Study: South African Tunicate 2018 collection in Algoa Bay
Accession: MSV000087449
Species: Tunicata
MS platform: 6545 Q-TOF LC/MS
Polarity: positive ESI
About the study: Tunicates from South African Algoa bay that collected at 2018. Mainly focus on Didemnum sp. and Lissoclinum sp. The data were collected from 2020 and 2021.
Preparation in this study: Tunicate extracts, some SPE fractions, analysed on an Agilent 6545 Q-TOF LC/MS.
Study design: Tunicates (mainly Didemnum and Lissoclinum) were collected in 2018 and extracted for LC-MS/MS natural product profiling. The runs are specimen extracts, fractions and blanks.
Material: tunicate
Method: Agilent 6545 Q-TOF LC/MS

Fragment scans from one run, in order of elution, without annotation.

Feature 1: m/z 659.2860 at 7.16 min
{87.0420 (102) 89.0625 (10) 320.7923 (98) 330.2129 (150) 330.2482 (13) 443.2638 (106) 469.2613 (34) 575.2806 (49) 642.9987 (14) 643.4840 (51) 659.2858 (999)}

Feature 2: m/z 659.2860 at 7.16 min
{73.0634 (87) 80.0543 (355) 89.0569 (358) 209.1358 (122) 429.3286 (55) 485.2046 (32) 495.2722 (73) 516.8531 (88) 551.3652 (71) 605.4454 (46) 659.2843 (999)}

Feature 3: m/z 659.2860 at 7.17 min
{169.0466 (95) 266.1669 (74) 283.2610 (102) 555.3851 (64) 572.8694 (94) 583.2878 (67) 587.6240 (101) 596.2817 (163) 630.4420 (36) 659.2885 (999)}

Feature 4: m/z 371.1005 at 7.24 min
{71.0489 (144) 73.0470 (999) 74.0463 (163) 75.0253 (109) 75.0431 (117) 132.0045 (70) 135.0079 (150) 162.9679 (67) 178.9650 (172) 186.1348 (81) 191.0010 (86) 206.0201 (82) 207.0326 (139) 208.0347 (143) 222.9380 (148) 223.9323 (58) 248.9889 (85) 251.9686 (59)}

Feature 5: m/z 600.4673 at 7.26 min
{87.0426 (693) 89.0620 (679) 104.1078 (654) 133.0876 (999) 177.1135 (730) 178.1141 (882) 207.0884 (235) 221.1351 (165) 257.2424 (388) 302.2786 (252) 325.1594 (179) 353.2159 (294) 371.2188 (413) 417.2607 (164) 441.3131 (242) 583.4417 (557) 586.4454 (755) 600.4635 (691)}

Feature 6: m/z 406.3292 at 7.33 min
{81.0185 (999) 89.0608 (324) 103.0371 (295) 136.0725 (405) 137.0784 (266) 148.0734 (225) 164.1048 (305) 177.0875 (301) 177.1098 (224) 195.1216 (262) 217.0416 (174) 221.1724 (218) 250.1785 (169) 287.1455 (184) 360.3255 (717) 361.3271 (326) 362.3003 (301) 406.3342 (405)}

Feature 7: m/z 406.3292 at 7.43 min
{71.0846 (33) 94.0243 (122) 95.0873 (88) 107.0709 (33) 134.0878 (221) 163.0727 (45) 177.1145 (41) 212.1193 (96) 235.1000 (141) 283.2455 (153) 293.1776 (183) 304.2218 (139) 319.1349 (141) 320.0849 (34) 360.3238 (915) 361.3251 (864) 390.2558 (56) 406.3277 (999)}

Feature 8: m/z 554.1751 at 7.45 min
{57.0692 (168) 73.0462 (999) 74.0474 (114) 89.0586 (179) 207.0313 (455) 209.0281 (131) 223.0636 (239) 224.0656 (100) 256.2634 (175) 265.0188 (68) 266.9976 (595) 268.0011 (71) 268.9941 (94) 281.0509 (226) 282.0513 (120) 283.2620 (99) 300.2871 (97) 355.0694 (112)}

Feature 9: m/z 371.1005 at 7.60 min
{68.0518 (65) 73.0465 (999) 74.0459 (211) 95.0839 (151) 115.0023 (61) 164.9468 (55) 190.9971 (72) 192.9798 (59) 201.1478 (129) 205.0177 (82) 206.9976 (149) 207.0329 (98) 208.0000 (53) 208.9930 (109) 222.9376 (150) 248.9878 (306) 250.9714 (103) 252.9625 (75)}

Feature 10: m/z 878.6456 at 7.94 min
{55.0537 (559) 64.9749 (211) 73.0273 (336) 93.0683 (425) 157.0393 (60) 265.2723 (127) 278.2781 (999) 279.2860 (686) 280.2917 (207) 283.7344 (115) 362.3397 (141) 392.3318 (103) 424.3564 (469) 600.6046 (402) 681.5493 (211) 849.4985 (177)}

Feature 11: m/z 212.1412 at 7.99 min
{57.0687 (289) 81.0689 (294) 83.0839 (274) 149.0981 (172) 167.0468 (226) 171.0902 (130) 173.0410 (169) 182.1023 (158) 184.1130 (54) 191.9048 (24) 196.1304 (35) 197.1091 (74) 212.1427 (999)}

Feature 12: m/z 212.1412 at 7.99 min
{68.0550 (94) 81.0684 (203) 92.0486 (19) 94.0645 (999) 131.0712 (322) 179.0722 (513) 182.0930 (238) 184.0783 (304)}

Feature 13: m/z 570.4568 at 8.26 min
{89.0595 (999) 109.0999 (248) 133.0858 (976) 177.1110 (371) 181.1671 (342) 185.1160 (152) 195.1398 (138) 239.1497 (261) 266.1704 (473) 334.2242 (219) 371.2300 (181) 372.2292 (687) 411.2306 (699) 531.4170 (290) 536.2410 (182) 550.4199 (293) 553.4211 (208) 556.4172 (245)}

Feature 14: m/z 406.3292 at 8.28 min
{57.0327 (366) 87.0452 (609) 100.0845 (241) 135.0604 (556) 142.9369 (213) 195.1208 (999) 196.1255 (254) 259.1621 (185) 268.3039 (92) 283.2625 (84) 287.1471 (795) 287.1996 (604) 360.3253 (275) 389.1951 (114)}

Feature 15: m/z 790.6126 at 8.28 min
{89.0593 (195) 132.0997 (57) 133.0838 (130) 178.1058 (279) 184.0729 (410) 361.2760 (420) 493.4219 (210) 607.4630 (169) 627.3845 (28) 656.4817 (105) 745.3255 (135) 774.4158 (33) 775.5819 (73) 790.6186 (999)}

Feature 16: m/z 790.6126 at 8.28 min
{57.0688 (539) 77.9671 (530) 85.1020 (686) 89.0627 (248) 104.1059 (999) 132.1005 (909) 133.0856 (345) 184.0771 (237) 196.1308 (352) 277.2882 (240) 405.2246 (106) 610.2543 (65) 619.4456 (172) 653.4128 (98) 733.4741 (260) 790.6181 (751)}

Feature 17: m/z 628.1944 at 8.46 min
{73.0466 (250) 147.0643 (81) 177.1120 (77) 223.0628 (560) 266.9972 (84) 281.0502 (147) 298.0832 (137) 299.0785 (88) 341.0176 (164) 355.0692 (999) 356.0707 (538) 357.0677 (250) 371.1002 (989) 372.1032 (458) 373.0991 (241) 429.0884 (216) 430.0880 (119) 447.1145 (115)}

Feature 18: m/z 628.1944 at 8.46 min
{71.0844 (61) 73.0466 (999) 74.0500 (41) 75.0440 (43) 89.0600 (56) 147.0653 (40) 207.0322 (138) 223.0632 (223) 266.9980 (412) 267.9974 (50) 268.9940 (97) 281.0501 (367) 282.0523 (176) 283.0506 (48) 341.0152 (167) 342.0170 (41) 355.0696 (115) 356.0705 (55)}

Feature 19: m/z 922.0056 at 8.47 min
{71.0477 (39) 94.9957 (23) 179.1044 (112) 242.0788 (106) 317.1768 (66) 323.0326 (85) 337.1798 (15) 371.0973 (63) 389.2199 (7) 449.4091 (16) 565.9590 (73) 667.4511 (24) 703.5405 (33) 882.1704 (11) 891.6381 (51) 922.0099 (999)}

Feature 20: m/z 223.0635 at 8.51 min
{55.0540 (403) 58.0666 (239) 61.0401 (232) 73.0459 (345) 75.0277 (159) 86.0952 (259) 90.9678 (143) 92.0584 (134) 115.0039 (268) 119.9969 (180) 133.0125 (233) 160.9552 (243) 162.9669 (140) 175.9754 (202) 176.9832 (123) 191.0011 (999) 192.0013 (388) 210.1236 (182)}

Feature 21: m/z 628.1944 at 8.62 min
{71.0862 (102) 223.0629 (681) 267.0007 (162) 281.0474 (374) 297.0818 (365) 341.0190 (160) 355.0695 (999) 356.0699 (333) 357.0654 (357) 358.0685 (124) 371.1004 (992) 372.1023 (419) 373.1007 (277) 429.0894 (155) 430.0857 (267) 431.0850 (160) 445.1180 (201) 446.1240 (142)}

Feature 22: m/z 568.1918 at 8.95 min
{73.0471 (192) 89.0597 (134) 147.0660 (248) 163.0582 (153) 223.0621 (509) 237.0780 (963) 238.0783 (198) 281.0504 (999) 282.0512 (169) 341.0141 (141) 355.0685 (923) 356.0685 (400) 357.0645 (166) 371.1013 (457) 371.2253 (262) 372.1018 (401) 417.0287 (159) 504.1059 (211)}

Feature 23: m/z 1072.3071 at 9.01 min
{224.0806 (256) 281.0534 (180) 341.0173 (270) 355.0694 (305) 356.0707 (405) 371.1015 (999) 372.1012 (334) 373.1027 (348) 429.0985 (193) 445.1185 (201) 446.1167 (182) 503.1040 (461) 504.1058 (260) 519.1426 (242) 578.1291 (391) 962.4721 (178) 1038.2548 (205) 1039.2583 (230)}

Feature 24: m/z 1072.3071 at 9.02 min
{221.0836 (100) 223.0585 (116) 224.0604 (97) 266.9970 (161) 267.9977 (154) 281.0512 (279) 295.1041 (88) 297.0789 (95) 341.0147 (246) 342.0129 (82) 355.0681 (999) 356.0675 (274) 371.0982 (310) 373.1014 (129) 429.0912 (132) 430.0868 (171) 483.0222 (92) 633.4513 (119)}

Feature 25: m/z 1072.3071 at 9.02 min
{64.9762 (117) 73.0464 (999) 73.0651 (365) 75.0426 (118) 190.9994 (143) 223.0623 (148) 266.9981 (108) 268.0009 (143) 268.9954 (179) 281.0489 (417) 282.0496 (107) 326.9543 (117) 341.0179 (435) 343.0118 (191) 355.0719 (675) 356.0747 (331) 357.0750 (180) 467.2033 (111)}

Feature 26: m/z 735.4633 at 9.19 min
{74.0975 (232) 109.0986 (553) 145.1228 (914) 173.0802 (230) 177.1665 (490) 309.0903 (381) 325.1540 (653) 388.2480 (173) 405.2247 (599) 519.2957 (175) 547.3275 (232) 577.3330 (445) 579.3378 (379) 593.3279 (999) 621.3350 (245) 648.9278 (432) 689.4542 (781) 735.4587 (885)}

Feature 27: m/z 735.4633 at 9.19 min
{86.0980 (999) 93.0700 (469) 135.0797 (557) 186.2206 (410) 264.2397 (374) 304.2586 (589) 311.2891 (543) 319.2089 (398) 325.2093 (376) 377.2286 (491) 393.2213 (864) 405.2274 (479) 425.2960 (354) 451.2533 (857) 533.3088 (398) 578.3291 (446) 678.4141 (367) 679.4355 (470)}

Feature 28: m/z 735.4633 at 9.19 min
{57.0688 (999) 117.0687 (996) 133.0997 (391) 145.0637 (193) 171.0646 (473) 179.0512 (203) 255.1561 (284) 308.2294 (272) 319.1468 (519) 325.1967 (177) 405.2178 (267) 423.3803 (90) 533.3165 (77) 535.3254 (378) 536.4490 (360) 679.4377 (192)}

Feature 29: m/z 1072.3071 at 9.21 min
{260.1203 (204) 281.0489 (209) 355.0699 (119) 371.0987 (999) 372.1003 (309) 373.1010 (122) 429.0865 (380) 430.0850 (206) 445.1213 (783) 446.1229 (132) 447.1233 (143) 504.1082 (151) 505.1072 (213) 593.1535 (248) 669.1825 (114) 747.4246 (176) 1010.1512 (168) 1072.3042 (307)}

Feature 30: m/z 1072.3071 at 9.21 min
{267.0023 (113) 281.0484 (125) 297.0802 (142) 298.0784 (250) 341.0183 (334) 343.0173 (73) 355.0679 (999) 355.1123 (72) 356.0703 (406) 356.9274 (80) 357.0671 (231) 371.1007 (150) 429.0894 (100) 431.0953 (81) 445.1179 (100) 447.1151 (159) 475.9990 (88) 783.7946 (77)}

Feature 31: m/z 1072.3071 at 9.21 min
{73.0464 (999) 73.0648 (132) 147.0634 (374) 207.0311 (226) 223.0641 (125) 223.0803 (95) 266.9969 (341) 281.0513 (399) 282.0559 (157) 324.9861 (102) 326.9714 (131) 341.0188 (454) 342.0205 (228) 343.0167 (106) 344.0176 (80) 355.0678 (663) 356.0724 (128) 430.0887 (242)}

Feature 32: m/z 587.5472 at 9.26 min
{85.1001 (281) 111.0055 (73) 119.0845 (182) 130.0548 (83) 151.1495 (162) 193.1202 (165) 203.1776 (77) 250.1777 (334) 252.1824 (100) 269.2454 (184) 325.1794 (211) 334.2318 (210) 422.2311 (78) 427.3231 (120) 475.2601 (85) 532.3225 (75) 553.4052 (94) 587.5454 (999)}

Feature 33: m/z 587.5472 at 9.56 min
{69.0686 (999) 71.0865 (376) 73.0272 (310) 83.0859 (969) 84.0424 (67) 141.0612 (56) 183.1168 (203) 191.0003 (271) 282.2173 (297) 305.2101 (58) 306.2193 (403) 364.3021 (179) 376.2885 (412) 377.3159 (219) 390.3083 (291) 448.3931 (130) 562.5336 (314) 587.5431 (528)}

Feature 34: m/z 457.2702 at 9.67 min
{119.0814 (272) 123.0397 (377) 133.0839 (321) 229.1801 (999) 331.0525 (545) 387.1200 (221) 387.3547 (130) 399.8720 (223)}

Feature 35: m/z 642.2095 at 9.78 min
{133.0864 (194) 165.0900 (126) 221.0870 (249) 225.0618 (131) 238.0806 (252) 267.0029 (206) 281.0501 (258) 297.0785 (167) 313.2715 (213) 355.0706 (999) 356.0719 (747) 357.0682 (497) 358.0670 (260) 371.1005 (456) 372.1024 (476) 373.0997 (171) 429.0912 (288) 446.1283 (210)}

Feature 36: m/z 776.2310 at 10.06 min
{223.0606 (195) 281.0530 (507) 283.0462 (312) 297.0826 (195) 298.0822 (109) 355.0684 (686) 356.0700 (310) 357.0689 (112) 371.1005 (999) 372.1027 (644) 373.1042 (125) 374.0940 (185) 415.0353 (102) 429.0860 (585) 445.1208 (473) 446.1214 (440) 503.1058 (303) 505.1031 (162)}

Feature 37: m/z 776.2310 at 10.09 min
{223.0630 (230) 281.0507 (342) 297.0816 (191) 341.0173 (139) 355.0694 (485) 356.0690 (147) 357.0682 (112) 371.1010 (999) 372.1011 (324) 373.0998 (158) 429.0897 (175) 430.0898 (143) 431.0879 (115) 445.1193 (342) 446.1213 (144) 447.1171 (177) 503.1058 (111) 504.1081 (94)}

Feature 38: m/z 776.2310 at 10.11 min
{223.0638 (182) 281.0503 (293) 297.0818 (274) 341.0169 (107) 355.0703 (461) 356.0709 (244) 357.0684 (98) 371.1005 (999) 372.1022 (428) 373.1003 (244) 429.0879 (315) 430.0881 (211) 431.0880 (98) 445.1190 (345) 446.1207 (200) 447.1198 (120) 503.1070 (151) 504.1096 (108)}

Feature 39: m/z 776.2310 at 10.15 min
{73.0465 (719) 147.0660 (305) 149.0448 (182) 223.0637 (305) 224.0640 (155) 267.0003 (314) 267.9987 (249) 281.0504 (279) 283.0486 (116) 285.2430 (105) 286.0047 (133) 341.0157 (343) 342.0142 (421) 355.0702 (999) 356.0710 (213) 357.0675 (145) 407.1951 (140) 429.0894 (114)}

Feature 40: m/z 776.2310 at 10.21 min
{149.0415 (302) 177.1086 (383) 221.0839 (257) 223.0624 (409) 281.0506 (999) 282.0522 (210) 283.0446 (141) 355.0713 (406) 371.1021 (456) 430.0840 (324) 445.1198 (888) 446.1235 (724) 505.1037 (301) 634.1304 (209) 717.3371 (315) 727.9880 (310) 744.5429 (155) 747.4616 (143)}

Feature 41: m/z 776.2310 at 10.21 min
{71.0839 (644) 73.0469 (999) 75.0434 (434) 85.0995 (450) 126.0647 (445) 211.0878 (262) 221.0856 (267) 223.0626 (742) 225.0658 (270) 266.9985 (532) 267.9988 (940) 281.0500 (924) 296.1001 (294) 327.9651 (506) 342.0177 (390) 344.0165 (280) 355.0690 (805) 356.0643 (330)}

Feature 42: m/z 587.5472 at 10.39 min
{81.0715 (888) 212.1274 (294) 255.2146 (565) 351.2422 (573) 372.2147 (346) 385.3202 (551) 486.3110 (165) 571.5311 (272) 587.5461 (999)}

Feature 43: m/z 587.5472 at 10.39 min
{55.0541 (935) 89.0608 (510) 95.0878 (640) 529.2003 (124) 587.5491 (999)}

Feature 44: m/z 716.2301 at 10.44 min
{73.0466 (999) 164.9860 (226) 221.0802 (115) 237.0813 (205) 281.0486 (167) 297.0809 (126) 299.0734 (103) 355.0679 (656) 371.1010 (505) 373.1055 (132) 399.3087 (390) 429.0876 (507) 429.7679 (53) 431.0958 (327) 445.1228 (351) 446.1184 (545) 472.3706 (247) 653.1437 (335)}

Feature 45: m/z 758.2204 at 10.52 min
{73.0458 (388) 147.0632 (400) 221.0810 (310) 281.0496 (999) 284.0451 (204) 295.0976 (305) 341.0158 (443) 355.0692 (211) 357.0692 (328) 358.0733 (210) 417.0331 (448) 429.0848 (319) 431.0833 (252) 432.0837 (206) 503.1087 (417) 504.1125 (387) 560.4339 (244) 758.2156 (311)}

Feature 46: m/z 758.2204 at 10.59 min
{73.0468 (129) 113.1317 (225) 147.0642 (207) 221.0839 (489) 281.0508 (999) 282.0495 (570) 283.0466 (219) 292.1938 (240) 341.0179 (373) 355.0683 (133) 416.0349 (205) 429.0875 (591) 430.0858 (359) 431.0826 (264) 503.1042 (509) 504.1033 (595) 505.1020 (277) 758.2211 (315)}

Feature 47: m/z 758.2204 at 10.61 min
{147.0639 (571) 221.0834 (278) 281.0512 (878) 282.0510 (257) 283.0443 (204) 341.0179 (239) 345.1463 (161) 355.0715 (384) 415.0359 (169) 416.0405 (152) 417.0366 (306) 417.0605 (221) 429.0871 (663) 431.0866 (361) 503.1029 (999) 504.1078 (318) 505.1084 (230) 758.2175 (400)}

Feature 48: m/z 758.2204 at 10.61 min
{73.0470 (999) 89.0601 (212) 99.0787 (143) 147.0651 (971) 148.0653 (250) 149.0595 (125) 207.0312 (416) 221.0845 (716) 222.0900 (148) 267.9997 (254) 281.0517 (799) 282.0512 (156) 283.0485 (295) 341.0182 (615) 343.0122 (120) 355.0685 (191) 356.0696 (179) 415.0352 (276)}

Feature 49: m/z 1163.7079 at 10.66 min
{409.2164 (52) 483.2140 (134) 661.3513 (50) 705.7750 (297) 749.5468 (130) 752.3887 (16) 1021.6136 (33) 1163.7084 (999)}

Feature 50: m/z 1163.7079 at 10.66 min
{81.0352 (378) 129.0672 (430) 155.9080 (517) 675.1784 (176) 687.4858 (315) 728.4687 (282) 747.4655 (544) 824.6422 (165) 864.4753 (261) 908.4590 (150) 937.7098 (230) 982.7098 (271) 1073.7092 (262) 1074.7024 (526) 1074.7369 (393) 1075.7039 (477) 1118.7079 (278) 1163.7063 (999)}

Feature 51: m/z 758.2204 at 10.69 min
{73.0455 (91) 223.0614 (58) 281.0512 (999) 282.0544 (114) 295.1048 (73) 297.1024 (64) 341.0170 (278) 342.0152 (71) 355.0696 (257) 369.1185 (57) 430.0886 (164) 503.1078 (221) 504.1079 (214) 505.1027 (79) 676.2607 (61) 723.3969 (75) 743.5659 (63) 758.2216 (201)}

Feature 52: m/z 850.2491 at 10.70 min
{167.0521 (65) 223.0644 (169) 281.0509 (238) 282.0526 (127) 297.0797 (97) 341.0180 (89) 355.0692 (762) 356.0704 (163) 371.1008 (999) 372.1021 (441) 373.0971 (208) 429.0893 (241) 430.0892 (114) 445.1183 (248) 446.1186 (224) 447.1211 (102) 503.1050 (83) 504.1039 (67)}

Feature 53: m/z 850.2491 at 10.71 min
{73.0467 (503) 147.0646 (84) 207.0310 (97) 221.0847 (118) 223.0643 (146) 224.0620 (81) 266.9995 (304) 281.0495 (473) 282.0520 (128) 341.0174 (323) 342.0179 (151) 343.0164 (109) 355.0692 (999) 356.0702 (512) 357.0682 (279) 371.1004 (89) 429.0885 (129) 430.0874 (88)}

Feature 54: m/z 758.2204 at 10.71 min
{133.0881 (99) 221.0829 (315) 222.0805 (101) 281.0494 (999) 282.0498 (117) 295.1113 (212) 296.1001 (63) 355.0702 (262) 370.1213 (129) 373.0943 (75) 430.0866 (263) 431.0820 (193) 445.1246 (59) 503.1073 (190) 504.1067 (101) 505.1063 (183) 743.1927 (63) 758.2209 (177)}

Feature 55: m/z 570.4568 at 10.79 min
{133.0844 (999) 221.1407 (116) 371.2308 (345) 570.4565 (116)}

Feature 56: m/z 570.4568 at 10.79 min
{85.1008 (284) 89.0593 (999) 109.0977 (670) 135.1039 (288) 304.3090 (677) 314.3313 (669)}

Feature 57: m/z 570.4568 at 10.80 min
{88.0379 (999) 89.0595 (541) 93.0685 (480) 95.0844 (533) 108.0853 (252) 114.0640 (580) 157.0992 (836) 264.1587 (414) 424.3896 (299)}

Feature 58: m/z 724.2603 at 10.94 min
{121.0992 (298) 135.0593 (227) 197.0774 (293) 210.0786 (251) 265.2164 (136) 281.0486 (242) 283.0979 (999) 284.0980 (313) 343.0643 (123) 345.1142 (964) 346.1215 (255) 347.1046 (189) 407.1293 (629) 408.1320 (151) 417.0844 (667) 418.0865 (247) 479.0934 (195) 481.0964 (214)}

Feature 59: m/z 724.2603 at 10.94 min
{73.0468 (99) 82.0190 (66) 119.0321 (57) 135.0617 (999) 136.0637 (317) 147.0634 (95) 193.0489 (292) 194.0484 (53) 195.0434 (69) 197.0773 (326) 198.0790 (94) 205.0134 (57) 209.0841 (81) 250.9698 (68) 255.0670 (114) 267.0694 (118) 327.0313 (67) 328.0360 (112)}

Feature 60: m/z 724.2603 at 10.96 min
{69.0710 (127) 89.0577 (128) 135.0622 (999) 193.0485 (203) 197.0779 (734) 209.0793 (92) 210.0829 (166) 211.0779 (97) 267.0704 (155) 269.0683 (99) 271.0952 (358) 283.0974 (324) 284.0980 (167) 326.9668 (92) 329.0816 (168) 343.0659 (192) 345.1139 (459) 577.4383 (122)}
